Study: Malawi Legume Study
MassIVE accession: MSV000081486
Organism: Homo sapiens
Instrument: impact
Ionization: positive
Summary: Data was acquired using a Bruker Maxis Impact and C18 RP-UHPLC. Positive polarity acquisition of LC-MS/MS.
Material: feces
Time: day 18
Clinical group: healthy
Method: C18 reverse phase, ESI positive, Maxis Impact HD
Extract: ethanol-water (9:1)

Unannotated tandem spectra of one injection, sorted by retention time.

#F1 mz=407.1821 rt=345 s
strong (>30%): 407.1837
medium (5-30%): 123.0443 405.1736 346.0054 154.0175 308.8960 135.0046 279.1975 292.1696 267.1011 325.0247 347.3228 110.0625 295.1557

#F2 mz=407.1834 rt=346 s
strong (>30%): 407.1862
medium (5-30%): 81.0636 184.1351 387.0868 393.4743 173.0866 238.9108 212.9300 353.2450 200.9577 388.1328 323.1850 331.0193 299.1332

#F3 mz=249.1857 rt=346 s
strong (>30%): 249.1837 193.1248
medium (5-30%): 81.0656 134.0411 245.1005 109.0967 230.9980 227.0376 200.0215 155.9784 233.2284 173.0918 137.0571 180.9460

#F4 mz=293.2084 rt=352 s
strong (>30%): 293.2066
medium (5-30%): 277.2218 272.2629 117.0740 249.1224 273.1682 167.0395 253.1883 141.0719 81.0573 89.0617 133.9856
weak (<5%): 85.0976 149.0251

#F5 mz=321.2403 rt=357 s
strong (>30%): 321.2394
medium (5-30%): 83.0861 285.1001 319.2263 130.0870 284.1580 207.0231 97.0934 215.1806
weak (<5%): 137.0936 97.0601 163.1472 289.6990 254.8388

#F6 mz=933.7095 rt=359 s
strong (>30%): 355.2164 635.4584 337.2062 636.4607
medium (5-30%): 356.2195 338.2094 343.2227 319.1959 373.2274 261.1026 637.4656 243.0904

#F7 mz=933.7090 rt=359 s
strong (>30%): 355.2163 635.4573 337.2055 636.4597
medium (5-30%): 356.2194 343.2232 373.2268 319.1943 261.1024 338.2083 637.4646 243.0906

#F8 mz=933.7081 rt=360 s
strong (>30%): 635.4559 355.2160 337.2056 636.4609
medium (5-30%): 356.2212 261.0973 338.2091 637.4668 373.2258 343.2115 357.2203 319.1972 374.2260
weak (<5%): 243.0932

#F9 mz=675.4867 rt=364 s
strong (>30%): 349.2348
medium (5-30%): 350.2379 349.1893 582.1949 110.1085 536.3830 538.5020 536.4983 536.5396 365.1562 524.9851 200.0414 258.9044 352.3240

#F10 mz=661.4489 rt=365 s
strong (>30%): 661.4565
medium (5-30%): 337.1022 599.5222 543.2601 643.1331 502.3806 335.7563 252.9356 295.2039 488.5482 628.0162 659.9023 131.0874 421.1894

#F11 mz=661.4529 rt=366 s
strong (>30%): 337.1059 661.4512
medium (5-30%): 338.1108 337.2438 355.2156 337.0601 339.1169 387.1062 366.0492 659.4820
weak (<5%): 336.1447 497.2637 168.1049 541.0486

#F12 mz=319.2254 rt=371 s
strong (>30%): 319.2253
medium (5-30%): 203.1284 130.0243 301.2616 185.9987 293.1713 227.0965 295.1970 185.0799 214.1226
weak (<5%): 223.0665 163.0083 258.0124 317.2137

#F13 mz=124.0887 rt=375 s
strong (>30%): 124.0877
medium (5-30%): 84.9615 105.0305

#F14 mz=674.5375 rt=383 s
strong (>30%): 346.2708 351.2491
medium (5-30%): 347.2786 357.2340 345.2304
weak (<5%): 375.2546 641.4611 348.2796 184.0771

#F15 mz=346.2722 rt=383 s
strong (>30%): 346.2722
weak (<5%): 280.2421 335.1891 179.1510 339.2233 331.2772 259.2094 335.1485 336.1919 344.2831 193.1137 325.9993 340.1631 98.1062

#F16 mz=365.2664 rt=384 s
strong (>30%): 365.2663
weak (<5%): 335.2388 236.1623 154.0100 347.3278 357.2228 363.2489 147.1179 163.1058 311.2327 177.1175 363.1053 184.0721 341.2561

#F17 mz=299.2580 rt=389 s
strong (>30%): 299.2563 141.1275
medium (5-30%): 97.1027 281.2511 123.1183 95.0866 263.2323 165.1633 253.2595 133.1027 245.2255 111.1169 255.2577 179.1421

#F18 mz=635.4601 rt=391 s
strong (>30%): 635.4597 355.2180 373.2281 337.1062
medium (5-30%): 338.1068 356.2228 337.2045 321.2446 374.2225 343.2177 375.2359 309.2133 357.2183
weak (<5%): 153.1273

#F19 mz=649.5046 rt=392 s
strong (>30%): 321.2399 351.2505
medium (5-30%): 322.2413 371.1804
weak (<5%): 294.1085 277.2346 337.1064 325.1291 197.1599 254.9657 352.2433 166.1080 311.0702 127.0395

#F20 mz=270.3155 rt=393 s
strong (>30%): 270.3136
medium (5-30%): 245.1109 195.1014
weak (<5%): 135.1156 211.1079 251.1979 198.1361

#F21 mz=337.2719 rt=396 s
strong (>30%): 337.2711
weak (<5%): 89.0102 127.0385 138.0634 267.3169 177.1279 269.2714 335.1887 191.0143 315.3674 270.9794 263.1520 297.1506 333.7286

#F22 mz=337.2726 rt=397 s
strong (>30%): 337.2704
weak (<5%): 313.1509 83.0865 290.9895 163.0161 184.9898 277.0439 135.1166 203.0336 277.1092 281.2080 284.9233 309.1711 303.2262

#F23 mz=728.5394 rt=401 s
strong (>30%): 377.2676 374.2597
medium (5-30%): 374.7608 378.2721 551.3990 551.9020 337.2070 243.1439
weak (<5%): 375.2637

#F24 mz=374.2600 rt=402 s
strong (>30%): 374.2589
medium (5-30%): 337.2061 263.2335 149.0137 337.2703 243.1425 338.2140 167.0266 131.0012
weak (<5%): 206.1313 245.2301 175.1514 197.1171 133.1025

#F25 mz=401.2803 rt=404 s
strong (>30%): 399.3109
weak (<5%): 231.1374 393.2455 349.9850 192.0792 275.1960 85.0281 144.1001 399.2010 301.6938 184.0799 337.1002 251.1988 269.1152

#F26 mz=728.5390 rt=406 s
strong (>30%): 377.2677
medium (5-30%): 374.2597 551.3982 378.2691 551.9023 374.7612
weak (<5%): 375.2633 337.2068

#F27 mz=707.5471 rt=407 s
strong (>30%): 377.2667 353.2670
medium (5-30%): 378.2712 354.2686 184.0762
weak (<5%): 689.5453 377.3239 377.2043

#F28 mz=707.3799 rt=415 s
strong (>30%): 337.1072 393.2634 184.0722
medium (5-30%): 566.5563 338.1061 705.6153 639.0117 333.0821 355.1870 549.9892 566.5943 457.0464 561.2043 468.0443

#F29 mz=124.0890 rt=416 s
strong (>30%): 124.0875
medium (5-30%): 84.0453
weak (<5%): 83.0608 84.9624

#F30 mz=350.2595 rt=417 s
strong (>30%): 350.2599 231.1421
medium (5-30%): 112.0282 331.2144 223.0473 313.2758 313.2092 332.2226 240.2426
weak (<5%): 95.0867 149.0126 239.2428 113.0260 331.7730

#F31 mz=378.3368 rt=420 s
strong (>30%): 378.3343
medium (5-30%): 118.0882 329.2048 359.2384 279.1367 291.2254 338.7820 355.1888 173.0707 135.1158 240.2777 302.0227 325.6603 192.9850

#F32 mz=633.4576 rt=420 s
strong (>30%): 633.4592
medium (5-30%): 350.2451 299.1918 505.2841
weak (<5%): 300.2086 378.3324 164.9211 302.0053 164.1062 265.0467 481.1129 153.0614 307.1161 337.1005

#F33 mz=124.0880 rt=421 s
strong (>30%): 124.0874
medium (5-30%): 83.0609 84.9655
weak (<5%): 113.9641

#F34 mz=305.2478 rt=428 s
strong (>30%): 305.2453
medium (5-30%): 121.1003 162.1040 83.0869 177.1749 292.2012 81.0732 122.1015 177.1181 235.1758 287.2664 215.1934 287.2345 119.0836

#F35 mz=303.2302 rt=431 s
strong (>30%): 303.2278
medium (5-30%): 161.1401 217.1102 135.1099 285.2393 261.1479
weak (<5%): 113.0590 246.1668 285.2940

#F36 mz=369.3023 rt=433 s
strong (>30%): 269.1062 325.2125 173.9885 205.1986 326.2145 355.2100 96.0905 329.1129 121.0993 181.1562 367.1521 286.9906 80.0175 148.9918

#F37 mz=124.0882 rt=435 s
strong (>30%): 124.0868
weak (<5%): 115.9670

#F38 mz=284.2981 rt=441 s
strong (>30%): 284.2953
medium (5-30%): 194.0335 121.1041 201.0831 80.9476 225.1916 125.0923 163.1473 216.9192 95.0871 177.1621 282.2607 115.0755 167.0752

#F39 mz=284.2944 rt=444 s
strong (>30%): 284.2935
medium (5-30%): 81.0712 222.1153 116.0693 111.1046 265.1268 282.2480 282.2842 113.1354 111.0844 271.1240 221.1076 210.1074 264.1303

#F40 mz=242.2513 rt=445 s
strong (>30%): 184.8917 161.1003 116.9704

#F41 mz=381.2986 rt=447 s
strong (>30%): 381.2941
medium (5-30%): 184.0787 118.0873 379.3224 283.2736 379.2796 361.3291 232.1429 123.1211
weak (<5%): 83.0860 123.0394 131.0013 334.3095 253.1927

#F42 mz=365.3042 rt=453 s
strong (>30%): 365.3033
medium (5-30%): 226.9563 158.9705 363.2868 137.1367 321.3268 343.2174 164.1528 327.2259 330.2581 136.0548 168.0318 234.0802 305.2855

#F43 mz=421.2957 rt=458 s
strong (>30%): 421.2925
medium (5-30%): 226.9397 361.2728 80.9462 419.2623 359.2568 195.1193 215.0187 252.2740 293.0820 311.9999 183.0416
weak (<5%): 146.9825 249.2562

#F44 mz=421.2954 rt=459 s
strong (>30%): 421.2952
medium (5-30%): 341.1562 361.2693 419.2391 179.0655 180.9985 269.1215 304.8410 125.0404 248.1258 418.4203 90.0388 146.9855 350.1633

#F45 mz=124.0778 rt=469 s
strong (>30%): 115.9666 108.0617 84.9631

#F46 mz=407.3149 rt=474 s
strong (>30%): 407.3130
medium (5-30%): 123.0471 339.1613 184.0713 145.0151 84.0817
weak (<5%): 147.0192 306.2425 405.1884 125.0354 315.8339 350.7942 220.0323 264.2650

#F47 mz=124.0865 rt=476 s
strong (>30%): 124.0875
medium (5-30%): 123.0902
weak (<5%): 124.0374

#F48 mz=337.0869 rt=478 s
strong (>30%): 335.2161 335.2668 133.0006 209.1518 238.8728 308.9031 335.1007 303.3033

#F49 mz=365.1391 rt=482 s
strong (>30%): 365.1351
medium (5-30%): 363.2875 319.1995 125.0187 346.1722 349.0995 222.0962 90.9790 188.1252 209.0843 247.1306

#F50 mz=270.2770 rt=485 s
strong (>30%): 270.2784
medium (5-30%): 123.0851 231.1261 244.1146
weak (<5%): 214.1344 125.1318 252.2667

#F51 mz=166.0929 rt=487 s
strong (>30%): 124.0881 148.0936 81.0456 151.0129 149.0710
medium (5-30%): 126.0758 124.0443 150.0651 125.0817

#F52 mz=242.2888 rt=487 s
strong (>30%): 184.8890 90.9793 99.1155 161.0769

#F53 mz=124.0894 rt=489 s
strong (>30%): 124.0871
weak (<5%): 83.0607 115.9679 107.0415

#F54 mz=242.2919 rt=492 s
strong (>30%): 199.0721 145.0755 184.8921

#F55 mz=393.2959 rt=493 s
strong (>30%): 149.0261 393.2990
medium (5-30%): 167.0382 261.1437 226.9537 150.0274 279.1540 145.1018 203.0198 188.9964 224.8580 391.2497 229.0298 391.1608

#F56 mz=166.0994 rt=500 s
strong (>30%): 166.0996 124.0870
medium (5-30%): 123.0586 142.9739 125.0818 126.1037 111.0550
weak (<5%): 149.9324

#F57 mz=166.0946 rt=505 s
strong (>30%): 166.0959 124.0870
medium (5-30%): 148.0902 120.0819 125.0830 126.0976 121.0840

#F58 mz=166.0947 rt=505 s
strong (>30%): 166.0981 124.0871
medium (5-30%): 125.0754 120.0806 83.0636
weak (<5%): 148.0920 108.9931 148.0722 149.0833 106.0402

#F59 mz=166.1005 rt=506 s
strong (>30%): 124.0873
medium (5-30%): 125.0811 82.0663 149.0709 141.0687 109.8588
weak (<5%): 84.0457 123.0923 121.9725 150.0599

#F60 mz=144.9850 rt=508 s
strong (>30%): 121.9667
medium (5-30%): 144.9829 104.0446 131.9614 123.9625 85.0353
weak (<5%): 129.0166 133.9569

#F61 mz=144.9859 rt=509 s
strong (>30%): 121.9666
medium (5-30%): 144.9830 131.9620 104.0495
weak (<5%): 123.9637 77.9410

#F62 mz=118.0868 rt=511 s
strong (>30%): 118.0853
medium (5-30%): 95.9550

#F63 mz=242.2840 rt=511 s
strong (>30%): 242.2823
medium (5-30%): 85.1005 125.9827 184.8885 186.1112 174.0753 228.8940

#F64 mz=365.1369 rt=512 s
strong (>30%): 365.1357
medium (5-30%): 226.9522 90.9807 184.8871 169.0324 186.0492 252.1406 350.2534 230.0048 180.9174 200.9893 253.1033

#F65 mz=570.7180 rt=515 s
strong (>30%): 570.7154
medium (5-30%): 567.6391 568.4658 568.5604 484.8502 186.1215 180.8777 117.0908 322.9215 531.2781 311.1317 166.9143 528.1128 169.1246

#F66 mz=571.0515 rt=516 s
strong (>30%): 571.0519
medium (5-30%): 569.4421 568.5670 553.5342 300.2922 371.2367 286.8540
weak (<5%): 186.1184 296.2325 354.8086 363.9138 563.3548 569.3279 293.2006

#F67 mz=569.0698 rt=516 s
strong (>30%): 282.2780 313.2168 211.0459 563.9171 215.1530 158.9689 447.2951 283.2408 430.9174 521.1357 99.0840 381.2527 175.1308 274.1758

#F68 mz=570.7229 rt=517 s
strong (>30%): 570.7177
medium (5-30%): 402.7321 568.5701 81.0309 215.2324 267.1786
weak (<5%): 117.0919 342.7753 290.1172 567.7536 215.1485 326.8257 238.9123 401.2715

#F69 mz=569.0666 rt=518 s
strong (>30%): 117.0900 352.7967 186.1235 286.8152 215.1421 282.2787 267.1738 491.4425 81.0322 112.0510 404.7675 400.7594 301.2929 360.9964

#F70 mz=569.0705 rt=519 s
strong (>30%): 186.1246 184.8826 175.1306 215.1511 117.0910 282.2779 300.2909 487.3025 328.3426 446.7812 284.8156 89.0612 156.1067 567.4212

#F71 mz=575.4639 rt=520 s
strong (>30%): 575.4662
medium (5-30%): 573.3904 573.4935 238.1440 253.1370 442.7108 146.9132 532.3415 559.4777 562.3553 572.3920 284.8014 383.3398 190.0511

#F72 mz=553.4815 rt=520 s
strong (>30%): 550.6310 551.6323
medium (5-30%): 298.3499 263.2385 186.1230 117.0891 175.1321 245.2278 119.0833
weak (<5%): 166.1231 551.4125 551.3710 125.1323 238.2288

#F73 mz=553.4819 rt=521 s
strong (>30%): 550.6272 551.6349
medium (5-30%): 298.3481 263.2381 281.2437 125.1361 551.3585
weak (<5%): 97.1037 551.2856 86.0180 190.9097 551.5674 140.0706 173.1140

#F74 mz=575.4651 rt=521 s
strong (>30%): 575.4631
medium (5-30%): 573.4897 573.4517 321.2418 572.0700 280.2518 322.2453 97.1053 143.1122 184.8901 573.5424 338.2537 573.3989 117.0746

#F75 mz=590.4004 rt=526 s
strong (>30%): 587.5506 590.3994 588.5537
medium (5-30%): 587.6268 184.8906 244.1654 284.8098 587.4760 545.3604 310.3275
weak (<5%): 186.1256 576.5667 117.0866 588.4492

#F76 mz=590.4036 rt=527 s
strong (>30%): 590.3990 587.5525
medium (5-30%): 588.5482 117.0920 244.1668 331.2097 186.1225
weak (<5%): 516.8684 587.4865 352.8067 588.3960 273.1884 175.1369 313.1989

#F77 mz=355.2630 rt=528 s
strong (>30%): 145.1011 119.0860 184.8844 287.0054 226.1636 109.1005 314.1842 196.1204 159.1193 268.2252 148.9888 191.0970 208.1395 175.1413

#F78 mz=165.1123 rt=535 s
strong (>30%): 124.0868 165.1111
medium (5-30%): 148.0867 149.0948 125.0792 138.1105 147.0554 77.9086 84.0430
weak (<5%): 148.0441 81.0705 147.0962 120.0796

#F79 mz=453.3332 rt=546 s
strong (>30%): 453.3323 187.0357
medium (5-30%): 188.0375 205.0472
weak (<5%): 270.3168 284.8112 90.9750 451.2671 436.4148 152.9703 81.0683 163.0736 313.1878 372.9585

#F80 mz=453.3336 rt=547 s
strong (>30%): 453.3336 187.0361
medium (5-30%): 436.4214 188.0390
weak (<5%): 285.8174 284.8179 226.9518 285.1569 192.9013 205.0402 336.2371 80.9501 87.9751 242.0043

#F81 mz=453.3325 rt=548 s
strong (>30%): 453.3348 187.0357
medium (5-30%): 436.4194 158.9616 268.3018 188.0387 184.1316 435.9972 216.9177 302.8228 344.7943 141.1299 252.9010 119.8757

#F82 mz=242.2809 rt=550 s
strong (>30%): 242.2846
medium (5-30%): 212.1163
weak (<5%): 90.9760 106.9505 225.1388 157.1061

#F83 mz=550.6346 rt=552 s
strong (>30%): 550.6289
medium (5-30%): 298.3463
weak (<5%): 299.3505 226.9498 120.9878 171.1173 548.9089 294.2908 91.0573 185.8896 178.1574 184.8934 211.1493 111.1183

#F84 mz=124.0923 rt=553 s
strong (>30%): 83.0591
medium (5-30%): 84.0834

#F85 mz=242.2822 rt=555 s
strong (>30%): 242.2835
medium (5-30%): 200.0936 85.1022 184.8837 175.9529 121.0797 125.0373 173.9811

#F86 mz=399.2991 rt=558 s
strong (>30%): 284.8075 184.8922 397.2933 397.4257 396.4156 162.9970 397.0303 140.0700 233.9102 397.2681 202.7912 147.0029 190.9685 331.2355

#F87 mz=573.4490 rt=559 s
strong (>30%): 573.4486
medium (5-30%): 200.9542 226.9579 291.0181 337.1068 184.8887 300.0506 571.0592 463.3980 296.2194
weak (<5%): 151.0139 218.9218 238.8980 570.7072

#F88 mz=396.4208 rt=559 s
strong (>30%): 396.4178 90.9766 226.9479
medium (5-30%): 158.9644 184.8896 284.8144 318.3285 151.0072 226.2566 98.1039 328.0729 131.1178 168.0458 209.0786

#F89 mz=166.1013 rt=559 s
strong (>30%): 124.0882
medium (5-30%): 125.0841 107.0578 149.0938 120.0797 85.0411
weak (<5%): 123.0909 148.0765

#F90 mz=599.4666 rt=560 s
strong (>30%): 599.4670
medium (5-30%): 226.9530 362.9372 452.7605 295.8958 321.2333 158.9673 317.2122
weak (<5%): 117.0993 533.2374 596.5543 585.6534 87.0449 109.0999

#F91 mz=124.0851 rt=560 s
strong (>30%): 124.0872
weak (<5%): 83.0621 84.0452 106.0729
